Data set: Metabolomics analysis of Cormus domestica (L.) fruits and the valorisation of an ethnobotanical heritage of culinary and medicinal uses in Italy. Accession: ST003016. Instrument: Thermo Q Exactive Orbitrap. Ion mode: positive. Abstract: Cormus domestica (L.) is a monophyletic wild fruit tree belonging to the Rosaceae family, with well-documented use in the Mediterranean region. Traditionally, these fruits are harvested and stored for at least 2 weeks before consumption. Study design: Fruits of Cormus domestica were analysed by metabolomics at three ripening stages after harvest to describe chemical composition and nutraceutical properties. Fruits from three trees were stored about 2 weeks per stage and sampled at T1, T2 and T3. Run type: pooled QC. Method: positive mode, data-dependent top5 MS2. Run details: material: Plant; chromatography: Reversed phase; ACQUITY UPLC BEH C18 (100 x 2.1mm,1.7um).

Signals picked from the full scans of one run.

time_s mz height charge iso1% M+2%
544 320.294 1.4e7 1 24 -
546 511.339 3.2e7 1 31 6
546 489.357 1.2e7 1 33 -
546 471.346 8.2e6 1 30 -
549 235.169 2.0e7 1 16 -
551 511.339 1.2e7 1 32 -
551 299.161 8.5e6 1 17 -
553 348.326 7.1e6 1 24 -
555 116.986 4.7e7 - - -
555 345.203 1.7e7 1 20 -
555 323.221 1.0e7 - - -
555 343.295 7.3e6 1 18 -
556 511.339 9.6e6 - - -
557 335.219 2.7e7 1 19 2
557 306.279 7.3e6 - - -
561 365.135 1.6e7 1 22 -
561 509.323 7.3e6 1 33 -
563 289.177 1.6e7 1 16 -
563 249.185 1.3e7 1 16 -
566 301.141 1.5e8 1 17 2
566 279.159 6.4e7 1 16 -
566 149.023 2.4e7 1 9 -
566 242.284 2.1e7 1 16 -
566 163.039 7.1e6 - - -
567 291.229 1.8e7 1 18 -
567 269.247 9.6e6 1 21 -
568 345.203 1.5e7 1 22 -
568 305.211 7.7e6 1 21 -
569 289.154 1.7e7 1 12 -
569 335.125 9.4e6 1 20 -
569 228.268 1.6e7 1 15 -
569 267.172 1.2e7 1 14 -
569 348.326 9.1e6 1 26 -
570 258.279 3.2e8 1 17 1
570 515.550 1.2e7 1 33 -
570 281.172 9.2e6 1 17 -
571 301.141 3.1e8 1 18 2
571 279.159 1.2e8 1 17 1
571 149.023 6.6e7 1 9 -
571 205.086 2.2e7 1 13 -
571 579.292 1.9e7 1 33 -
571 163.039 1.7e7 1 9 -
571 181.049 1.4e7 1 9 -
572 273.182 1.2e7 1 17 -
573 316.284 2.8e7 1 20 2
575 383.204 3.1e7 1 20 -
576 116.986 5.2e7 - - -
576 295.167 1.1e7 1 19 -
577 200.201 9.4e6 - - -
578 332.331 7.7e8 1 24 3
583 321.240 8.6e6 1 22 -
584 116.986 5.2e7 - - -
585 295.188 4.6e7 1 17 2
585 318.300 3.1e7 1 20 -
585 315.193 7.9e6 - - -
585 340.282 7.8e6 - - -
586 273.206 2.1e7 1 15 -
586 326.378 5.9e7 1 23 -
586 317.209 5.2e7 1 20 2
586 295.227 3.6e7 1 18 2
586 269.208 9.0e6 1 14 -
586 277.216 7.8e6 1 17 -
589 309.203 4.2e7 1 19 -
589 226.216 3.3e7 1 15 -
589 199.169 9.0e6 - - -
590 248.198 3.0e7 1 15 -
590 319.224 5.1e7 1 19 -
590 279.232 3.3e7 1 19 -
591 284.331 9.3e7 1 20 2
593 425.214 9.9e7 1 22 3
593 403.232 2.5e7 1 22 -
594 639.370 7.1e6 1 35 -
594 361.235 1.2e8 1 22 -
594 116.986 5.2e7 - - -
594 356.279 1.6e7 1 24 -
594 227.128 8.4e6 - - -
595 405.261 3.0e8 1 25 -
595 400.305 4.7e7 1 22 -
595 383.279 2.5e7 1 21 -
596 449.287 4.0e8 1 26 4
596 444.332 1.0e8 1 25 -
596 286.310 1.3e7 1 21 -
597 493.313 4.3e8 1 28 5
597 488.358 1.4e8 1 29 5
597 471.331 4.4e7 1 29 -
597 427.305 3.5e7 1 28 -
597 255.143 6.9e6 - - -
597 537.340 3.6e8 1 31 6
597 581.366 3.2e8 1 33 6
597 576.410 2.1e8 1 33 7
597 532.384 1.8e8 1 32 6
597 515.357 5.4e7 1 31 -
597 299.169 1.1e7 2 35 -
597 277.156 9.6e6 - - -
598 625.392 2.7e8 1 37 7
598 669.418 2.0e8 1 38 9
598 620.436 1.6e8 1 36 8
598 664.462 1.2e8 1 38 9
598 708.488 7.0e7 1 40 11
598 559.383 5.1e7 1 34 7
598 603.409 4.9e7 1 36 8
598 647.436 3.5e7 1 43 -
598 329.208 1.7e7 1 24 -
598 321.182 9.5e6 2 30 -
599 713.444 1.3e8 1 41 10
599 757.470 7.4e7 1 43 11
599 390.230 4.4e7 2 43 -
599 801.496 3.9e7 1 44 13
599 752.515 3.6e7 1 44 10
599 691.462 2.4e7 1 38 10
599 796.541 1.7e7 1 43 12
599 735.488 1.6e7 1 34 -
599 368.216 1.5e7 2 43 -
599 387.752 1.1e7 2 41 -
599 779.514 8.7e6 - - -
599 840.567 7.8e6 1 49 -
600 412.243 5.8e7 2 44 -
600 434.256 5.4e7 2 49 -
600 456.269 3.9e7 2 49 -
600 431.778 2.8e7 2 51 -
600 478.282 2.4e7 2 50 -
600 409.765 2.4e7 2 43 -
600 453.791 2.3e7 2 49 -
600 475.804 1.6e7 2 51 -
600 845.522 1.6e7 1 48 16
600 500.295 1.2e7 2 58 -
600 497.817 9.0e6 - - -
601 360.362 1.2e7 1 24 -
602 495.344 1.3e7 1 30 -
607 333.276 1.6e7 1 21 -
610 496.347 9.4e6 1 18 -
612 228.232 1.5e8 1 15 -
612 250.214 1.2e8 1 15 -
614 495.344 2.8e7 - - -
615 300.230 9.1e7 1 20 2
615 278.248 4.2e7 1 20 -
616 477.333 2.1e7 1 33 -
616 365.266 1.0e7 1 22 -
617 116.986 5.7e7 - - -
617 341.266 7.0e6 1 22 -
618 429.318 1.1e7 1 25 4
618 385.292 9.7e6 1 21 -
619 388.393 2.2e7 1 29 -
619 473.344 6.9e6 1 28 -
620 276.230 5.2e8 1 17 1
620 254.248 4.5e8 1 17 1
620 338.200 1.5e7 1 17 -
620 104.107 4.2e7 - - -
620 520.339 3.1e7 1 29 -
620 542.321 2.3e7 - - -
621 478.292 1.0e7 - - -
622 242.248 3.8e7 1 16 -
622 264.230 3.6e7 1 16 -
622 333.240 1.5e7 1 19 -
623 425.287 1.8e7 1 23 -
623 367.281 7.8e6 1 21 -
624 90.976 1.1e7 - - -
624 297.240 1.9e7 1 18 -
624 335.255 1.4e7 1 21 -
625 341.266 1.3e7 1 19 -
625 385.292 1.3e7 1 20 -
625 429.318 8.9e6 1 27 -
626 264.230 1.6e7 - - -
627 242.248 1.7e7 1 15 -
628 337.234 1.6e7 1 17 -
629 302.245 9.3e8 1 19 2
629 280.263 6.2e8 1 19 2
629 263.237 3.0e7 1 21 -
629 364.215 2.2e7 1 18 -
629 325.321 1.7e7 1 19 -
629 370.232 1.1e7 1 19 -
629 581.501 1.1e7 1 41 -
629 318.219 8.8e6 1 23 7
629 311.255 1.0e7 1 19 -
630 399.308 2.6e7 1 22 3
630 355.281 2.2e7 1 22 3
630 443.334 1.9e7 1 25 4
631 496.339 3.0e7 1 25 -
631 518.321 2.2e7 - - -
631 487.360 1.1e7 1 27 -
631 531.386 7.6e6 1 28 -
632 454.292 1.5e7 - - -
632 377.266 1.4e7 - - -
632 476.274 8.8e6 - - -
632 290.245 9.9e7 1 17 -
632 268.263 7.7e7 1 18 -
632 337.271 9.1e6 1 20 -
635 375.323 9.9e6 - - -
636 377.266 2.7e7 1 22 -
637 328.261 8.5e6 1 20 -
638 439.357 9.8e6 1 33 4
639 278.245 3.1e8 1 17 -
639 256.263 3.0e8 1 16 -
640 335.255 1.2e7 1 20 -
640 90.976 1.4e7 - - -
641 116.986 6.5e7 - - -
642 369.297 1.1e7 1 24 -
642 413.323 9.9e6 1 26 -
642 457.349 8.7e6 1 27 -
644 304.261 2.5e9 1 19 2
644 282.279 2.3e9 1 19 2
644 563.551 2.1e8 1 42 -
644 585.532 1.4e8 1 40 9
644 366.231 3.8e7 1 20 -
644 372.248 2.9e7 1 23 -
644 327.336 2.5e7 1 24 -
644 265.252 1.9e7 1 19 -
644 320.234 1.2e7 1 23 8
644 390.198 9.2e6 1 24 57
645 353.266 5.6e7 1 19 -
646 292.261 4.3e7 1 19 -
646 270.279 4.1e7 1 18 -
647 87.080 3.3e7 - - -
648 325.211 7.1e6 - - -
649 379.282 5.9e7 1 22 3
649 330.276 1.5e7 1 20 -
651 408.308 9.4e6 - - -
652 87.080 3.4e7 - - -
653 318.276 1.5e7 1 20 -
653 296.294 7.4e6 1 22 -
655 116.986 6.5e7 - - -
658 90.976 1.9e7 - - -
658 494.565 1.9e7 1 38 -
658 647.569 1.1e7 1 42 -
658 413.302 9.4e6 1 27 3
659 74.096 1.4e7 - - -
660 306.277 1.9e7 1 20 -
660 284.295 1.4e7 1 20 -
660 88.112 8.1e6 - - -
661 429.239 1.1e7 1 30 -
662 413.266 4.5e8 1 26 4
662 391.284 1.7e8 1 25 -
662 803.542 4.8e7 1 51 15
662 450.357 3.3e7 1 28 -
662 436.342 3.1e7 1 29 -
662 149.023 2.3e7 1 8 -
662 310.310 1.1e7 - - -
662 481.253 1.1e7 - - -
662 332.292 1.1e7 - - -
662 464.373 9.4e6 1 31 -
662 163.039 8.7e6 - - -
662 181.049 7.5e6 - - -
663 393.297 4.2e8 1 24 3
663 371.315 1.4e8 1 23 3
663 783.574 4.4e7 1 52 14
663 763.605 3.9e7 1 49 -
663 388.342 2.2e7 - - -
663 416.373 2.1e7 1 26 -
663 409.271 7.9e6 1 25 -
663 461.284 7.0e6 - - -
664 87.080 4.4e7 - - -
664 522.597 4.5e7 1 39 8
664 381.297 1.5e7 1 19 -
667 471.271 2.6e7 1 29 -
668 205.068 8.0e6 1 8 -
671 550.628 3.0e7 1 40 7
672 87.080 5.1e7 - - -
675 419.315 8.8e6 1 28 -
676 441.297 3.2e7 1 30 4
677 116.986 7.5e7 - - -
677 87.080 4.9e7 - - -
678 360.323 4.2e7 1 24 -
678 338.341 1.8e7 1 24 -
681 90.976 2.5e7 - - -
685 116.986 7.7e7 - - -
689 449.360 5.9e7 1 29 4
689 427.378 6.9e6 1 31 -
694 116.986 8.2e7 - - -
694 90.977 2.7e7 - - -
695 469.365 1.3e7 - - -
698 87.080 5.3e7 - - -
704 149.012 1.1e8 - - -
706 87.080 5.4e7 - - -
706 599.427 9.9e6 1 39 -
708 116.986 8.8e7 - - -
709 90.977 2.9e7 - - -
710 149.012 1.1e8 - - -
716 149.012 1.1e8 - - -
720 569.381 1.4e8 1 36 7
720 547.399 5.8e7 1 36 7
720 606.472 7.6e6 1 39 -
720 592.456 7.0e6 1 41 -
721 87.080 5.2e7 - - -
722 497.396 2.7e7 1 33 -
722 685.435 1.4e7 1 48 -
727 116.986 8.9e7 - - -
736 90.976 3.3e7 1 1 -
739 116.986 9.6e7 - - -
739 133.034 7.1e7 - - -
741 87.080 5.2e7 - - -
742 639.495 1.1e7 1 44 -
749 88.112 1.3e7 - - -
749 301.141 1.2e7 - - -
753 116.986 9.6e7 - - -
754 90.976 3.4e7 - - -
755 87.080 5.0e7 - - -
757 102.128 1.7e7 1 8 -
757 74.096 2.4e7 - - -
758 553.458 4.5e7 1 40 8
758 569.432 9.8e6 1 39 -
760 615.495 1.8e7 1 44 10
760 149.012 1.3e8 - - -
760 90.977 3.5e7 - - -
771 133.034 9.1e7 - - -
771 226.951 2.9e7 - - -
772 116.986 1.1e8 - - -
772 199.130 1.3e7 - - -
777 220.934 9.8e6 - - -
778 84.960 3.0e7 - - -
778 288.922 8.4e6 - - -
780 101.008 1.2e7 1 14 -
781 133.034 1.0e8 1 3 21
781 134.035 1.3e7 1 11 5
781 172.978 2.3e8 - - -
781 165.061 1.9e7 1 13 19
782 149.012 3.6e8 1 3 1
782 134.996 3.5e7 1 2 -
782 181.038 2.4e7 1 5 -
782 158.012 2.2e7 1 5 -
782 125.986 1.7e7 1 4 -
782 177.007 1.4e7 1 5 -
782 167.022 1.4e7 - - -
782 163.987 1.0e7 - - -
782 153.005 9.2e6 - - -
782 121.017 7.9e6 - - -
783 116.986 3.2e8 1 2 1
783 103.006 1.7e7 - - -
783 130.987 7.8e6 - - -
784 84.960 5.5e7 - - -
784 617.511 1.4e7 1 44 8
784 274.906 8.1e6 - - -
784 172.978 4.2e8 1 2 57
784 140.952 1.4e8 1 2 54
784 175.985 2.9e7 - - -
784 270.910 2.2e7 1 4 54
784 143.959 7.2e6 - - -
785 144.948 5.1e7 1 5 3
785 149.953 3.1e7 1 3 57
785 328.900 2.7e7 1 16 88
785 326.903 2.4e7 1 7 -
785 158.963 1.4e7 - - -
785 302.936 1.2e7 - - -
785 143.950 1.2e7 1 5 21
785 332.895 1.0e7 1 16 32
785 160.960 8.4e6 1 16 66
785 304.933 7.0e6 1 20 69
786 176.974 1.6e8 1 6 3
786 181.979 5.1e7 1 4 57
786 166.985 2.9e7 1 4 38
786 120.979 2.2e7 1 3 37
786 185.974 1.9e7 - - -
786 125.986 1.4e7 - - -
786 153.948 1.1e7 - - -
786 200.973 1.0e7 - - -
786 96.962 8.3e6 - - -
787 129.980 1.1e7 - - -
787 643.526 9.1e6 1 40 -
787 121.987 7.0e6 - - -
787 130.987 8.6e6 - - -
788 132.958 5.2e7 1 2 10
788 173.985 3.0e7 1 5 -
788 141.958 1.9e7 1 4 -
788 127.979 1.1e7 - - -
788 136.989 9.4e6 - - -
789 164.984 1.2e8 1 3 1
789 118.979 6.0e7 1 2 -
789 151.005 4.0e7 - - -
790 153.070 1.8e7 1 5 -
790 139.054 1.1e7 - - -
790 87.080 6.9e7 1 5 -
790 101.096 2.9e7 1 7 -
792 75.044 1.3e7 1 4 -
793 87.080 5.8e7 - - -
793 126.981 4.5e7 - - -
793 73.065 8.4e6 1 6 -
796 126.981 8.6e7 1 2 45
796 94.955 1.0e7 - - -
797 171.979 3.1e7 - - -
797 135.982 2.7e7 1 3 41
797 139.953 1.7e7 - - -
797 173.977 1.4e7 - - -
797 144.982 1.2e7 1 5 46
797 141.951 7.3e6 - - -
798 196.003 1.6e7 1 4 -
800 125.039 7.2e6 - - -
804 163.976 3.3e7 1 3 -
805 173.029 3.5e7 1 4 7
